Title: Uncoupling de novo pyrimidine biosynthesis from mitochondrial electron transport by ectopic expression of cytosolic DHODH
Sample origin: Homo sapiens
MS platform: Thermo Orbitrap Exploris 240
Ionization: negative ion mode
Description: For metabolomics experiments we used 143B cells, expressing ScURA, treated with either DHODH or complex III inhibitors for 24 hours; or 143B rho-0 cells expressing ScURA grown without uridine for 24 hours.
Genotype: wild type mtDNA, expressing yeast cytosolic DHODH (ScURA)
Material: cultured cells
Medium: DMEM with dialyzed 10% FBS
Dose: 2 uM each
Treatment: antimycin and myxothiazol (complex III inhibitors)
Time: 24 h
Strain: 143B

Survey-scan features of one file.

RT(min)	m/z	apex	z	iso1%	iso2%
13.63	165.041	1.8e5	-	-	-
13.64	394.871	1.8e5	-	-	-
13.66	116.929	1.1e6	-	-	-
13.66	131.035	1.6e5	-	-	-
13.69	768.794	1.9e5	-	-	-
13.69	239.140	1.9e5	-	-	-
13.70	88.004	1.5e5	-	-	-
13.70	270.216	1.4e5	-	-	-
13.72	156.946	1.7e6	-	-	-
13.72	60.009	8.8e5	-	-	-
13.72	128.035	1.6e5	-	-	-
13.72	410.849	1.6e5	-	-	-
13.72	86.025	1.1e5	-	-	-
13.74	713.840	1.9e5	-	-	-
13.74	218.920	1.5e5	-	-	-
13.75	85.029	2.4e5	-	-	-
13.77	71.014	2.2e5	-	-	-
13.78	351.923	2.5e5	-	-	-
13.78	89.043	2.1e5	-	-	-
13.78	199.134	2.1e5	-	-	-
13.80	185.155	2.1e5	-	-	-
13.80	570.836	1.6e5	-	-	-
13.81	78.959	2.5e5	-	-	-
13.81	735.821	2.2e5	-	-	-
13.81	88.040	1.3e5	-	-	-
13.83	143.108	1.8e5	-	-	-
13.83	294.915	1.5e5	-	-	-
13.83	193.108	1.3e5	-	-	-
13.84	271.228	2.2e5	-	-	-
13.84	372.890	1.6e5	-	-	-
13.86	84.009	2.1e5	-	-	-
13.88	647.839	3.0e5	-	-	-
13.88	128.997	2.2e5	-	-	-
13.88	548.854	2.0e5	-	-	-
13.88	129.092	1.2e5	-	-	-
13.88	194.906	1.1e5	-	-	-
13.89	75.009	7.6e5	-	-	-
13.91	636.848	2.8e5	-	-	-
13.91	559.856	2.1e5	-	-	-
13.94	746.812	4.3e5	-	-	-
